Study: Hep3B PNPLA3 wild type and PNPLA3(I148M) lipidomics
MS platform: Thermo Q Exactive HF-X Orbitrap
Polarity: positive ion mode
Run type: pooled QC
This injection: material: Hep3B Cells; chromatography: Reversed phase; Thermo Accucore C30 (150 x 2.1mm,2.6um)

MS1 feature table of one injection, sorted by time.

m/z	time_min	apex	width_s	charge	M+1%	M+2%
1030.9676	22.42	2.1e6	15	-	-	-
1615.5250	22.42	1.2e6	6	1	126	89
996.8903	22.42	8.9e5	5	-	-	-
1933.8043	22.44	2.0e6	5	1	106	97
1092.9877	22.44	6.5e5	8	1	75	-
577.5186	22.45	2.8e6	5	1	46	-
1907.7884	22.45	2.2e6	5	1	139	95
983.8318	22.45	1.8e6	6	-	-	-
955.2268	22.45	5.8e5	9	-	-	-
954.2379	22.47	8.6e5	6	-	-	-
352.2456	22.47	7.9e5	189	-	-	-
971.7006	22.47	7.6e5	8	-	-	-
681.5944	22.47	6.4e5	160	-	-	-
1006.9599	22.47	6.1e5	7	-	-	-
1028.9593	22.48	5.4e6	6	1	81	-
663.6281	22.48	3.7e6	7	1	43	7
1882.7764	22.48	1.3e6	4	1	61	-
906.8852	22.48	1.1e6	5	1	68	-
761.5873	22.48	6.5e5	140	-	-	-
1377.3120	22.48	6.4e5	4	1	83	-
710.6821	22.48	6.4e5	6	-	-	-
941.8506	22.50	7.2e6	5	1	65	24
992.9210	22.50	4.3e6	5	1	57	21
551.5032	22.50	1.5e6	5	1	42	-
850.7851	22.50	8.7e5	97	-	-	-
468.3894	22.50	6.0e5	182	-	-	-
957.8248	22.51	2.0e6	5	1	65	30
902.8168	22.51	1.2e6	125	-	-	-
876.8009	22.51	1.1e6	192	-	-	-
1856.7623	22.51	7.2e5	5	-	-	-
826.7427	22.53	2.0e6	5	1	79	31
760.5837	22.53	1.1e6	190	-	-	-
1067.9749	22.56	6.4e5	19	-	-	-
1172.9586	22.56	6.0e5	6	1	80	44
996.9318	22.56	5.9e5	6	1	73	-
1283.0700	22.59	8.2e5	6	1	90	50
998.8933	22.61	1.1e6	5	1	74	67
1007.8991	22.62	1.4e6	6	1	65	24
1058.9684	22.64	9.6e5	6	1	60	31
946.9159	22.65	2.8e6	6	1	70	30
750.7123	22.65	2.7e6	6	-	-	-
1483.3912	22.65	1.1e6	5	1	114	62
703.6544	22.65	1.0e6	189	1	30	-
1417.3433	22.65	6.0e5	4	1	95	43
981.8835	22.67	2.1e6	6	1	65	-
1032.9522	22.67	1.1e6	6	1	79	35
1047.9291	22.68	1.4e6	6	1	75	20
1263.1870	22.68	1.3e6	6	1	115	51
1069.9874	22.68	1.1e6	7	1	64	23
760.6894	22.68	9.0e5	13	-	-	-
1098.9996	22.68	7.9e5	6	1	70	25
647.6334	22.70	1.6e6	7	1	44	-
577.5185	22.70	7.2e5	7	1	47	-
920.9004	22.72	6.8e6	6	1	73	23
925.8553	22.72	6.1e5	6	1	61	-
955.8660	22.72	5.9e5	6	1	95	-
1212.9891	22.75	1.6e6	5	1	102	47
780.7225	22.75	1.1e6	5	1	52	25
1092.9894	22.75	7.4e5	6	1	101	40
1436.3113	22.76	2.7e6	5	1	97	52
621.6191	22.76	1.5e6	6	1	53	-
1076.0141	22.76	1.2e6	5	1	82	33
1414.3322	22.76	7.9e5	5	1	103	46
243.2110	22.76	6.4e5	5	-	-	-
257.2263	22.76	6.2e5	5	-	-	-
894.8842	22.78	3.0e6	5	1	58	26
751.7108	22.78	1.4e6	7	1	40	-
1066.9730	22.78	1.2e6	6	1	61	-
776.7271	22.79	1.7e6	5	1	68	21
1457.3746	22.79	1.5e6	6	1	125	85
1483.3898	22.79	6.7e5	5	-	-	-
1021.9126	22.85	4.4e6	6	1	78	28
1072.9833	22.85	2.4e6	5	1	76	26
1037.8871	22.85	1.3e6	6	1	82	40
802.7422	22.87	9.3e5	5	1	63	-
760.6893	22.87	8.9e5	4	1	63	-
1040.9572	22.87	8.3e5	4	1	64	-
546.2850	22.87	8.0e5	191	-	-	-
1059.0008	22.87	7.0e5	5	1	68	-
1056.9882	22.87	6.4e5	7	1	96	-
717.6733	22.88	1.1e6	7	1	44	-
995.8974	22.90	7.3e6	6	1	67	26
1046.9679	22.90	4.3e6	6	1	66	24
1011.8690	22.91	2.2e6	6	1	68	32
1032.9847	22.91	1.2e6	7	1	65	24
577.5185	22.91	1.1e6	5	1	43	-
691.6602	22.93	1.0e6	8	1	53	-
1379.3281	22.94	3.0e6	5	1	114	52
934.9159	22.94	8.4e5	5	1	70	-
698.6811	22.94	8.4e5	5	1	54	-
663.6395	22.94	7.3e5	146	-	-	-
969.8822	22.97	3.8e6	7	1	65	27
1020.9523	22.97	2.1e6	7	1	77	31
1030.9738	23.05	1.8e6	15	1	79	-
738.7125	23.05	5.9e5	6	-	-	-
1071.0050	23.10	2.2e6	6	1	77	29
1004.9582	23.13	4.2e6	9	1	72	26
760.6897	23.16	9.2e5	21	-	-	-
1331.2504	23.18	2.1e6	6	1	107	58
1241.0208	23.18	9.6e5	6	1	86	46
778.7446	23.21	1.1e6	6	-	-	-
978.9422	23.22	3.0e6	6	1	76	28
948.9306	23.22	1.2e6	8	1	66	28
922.9152	23.29	7.4e5	6	1	84	-
1044.9894	23.30	4.4e6	14	1	77	32
1104.0451	23.33	1.5e6	6	1	87	32
779.7394	23.33	1.5e6	7	1	57	16
808.7537	23.33	1.5e6	6	1	63	16
757.6843	23.33	1.1e6	6	1	69	-
1470.3954	23.33	9.1e5	6	1	141	85
243.2110	23.33	7.2e5	6	-	-	-
1492.3710	23.35	2.9e6	6	1	118	72
725.6877	23.35	1.7e6	131	-	-	-
760.6751	23.35	9.1e5	15	-	-	-
257.2264	23.35	6.6e5	5	-	-	-
287.2730	23.35	6.3e5	5	-	-	-
1514.4369	23.38	1.1e6	7	1	82	51
1513.4373	23.38	6.8e5	6	-	-	-
1281.0520	23.39	3.2e6	7	1	96	43
778.7444	23.39	7.7e5	6	-	-	-
1023.9289	23.42	6.4e5	7	1	93	33
997.9130	23.50	8.4e5	6	1	62	19
234.0972	23.53	1.2e6	167	-	-	-
760.6772	23.57	7.7e5	6	-	-	-
1435.3906	23.59	9.1e5	5	1	108	61
369.3514	23.61	4.1e6	7	1	32	-
1399.3130	23.71	1.1e6	6	1	101	55
1073.0204	23.79	9.2e5	9	1	75	33
271.1515	23.88	1.8e6	160	-	-	-
1047.0048	23.88	9.1e5	15	1	65	29
1543.4847	24.01	5.8e6	5	1	111	69
780.7589	24.01	3.9e6	7	1	63	19
1548.4335	24.01	7.0e5	6	1	136	72
1020.9879	24.15	7.1e5	8	1	82	24
754.7434	24.32	8.9e5	7	1	58	-
369.3514	24.33	7.6e6	6	1	30	4
1491.4531	24.33	2.8e6	5	1	128	66
760.6762	24.41	7.9e5	8	-	-	-
717.6121	24.47	9.6e5	165	-	-	-
211.1328	24.49	8.0e5	184	-	-	-
760.6894	24.70	9.8e5	96	-	-	-
369.3513	24.75	6.7e5	8	1	34	-
1028.9151	24.99	6.8e5	148	-	-	-
213.0870	25.02	1.3e6	4	-	-	-
226.9516	25.03	5.2e6	5	1	4	-
294.9390	25.03	1.4e6	6	-	-	-
362.9264	25.03	1.3e6	4	-	-	-
430.9139	25.03	1.3e6	4	-	-	-
217.1046	25.03	1.2e6	172	-	-	-
498.9013	25.03	6.6e5	5	-	-	-
288.9221	25.05	1.3e6	6	-	-	-
272.9444	25.05	9.8e5	5	-	-	-
242.9256	25.05	8.4e5	5	-	-	-
215.1253	25.05	5.9e5	106	-	-	-
204.9572	25.05	5.8e5	5	-	-	-
249.1548	25.07	9.8e5	6	1	18	16
220.9348	25.07	7.9e5	7	-	-	-
230.1239	25.08	1.9e6	7	1	12	14
211.0928	25.08	6.6e5	10	1	11	-
246.1014	25.15	3.1e6	12	1	10	-
205.0749	25.15	6.9e5	14	1	10	-
227.0704	25.18	4.5e6	16	1	9	1
316.0017	25.18	7.7e5	14	1	11	-
285.2172	25.18	5.9e5	8	1	17	-
208.0394	25.28	2.0e6	26	-	-	-
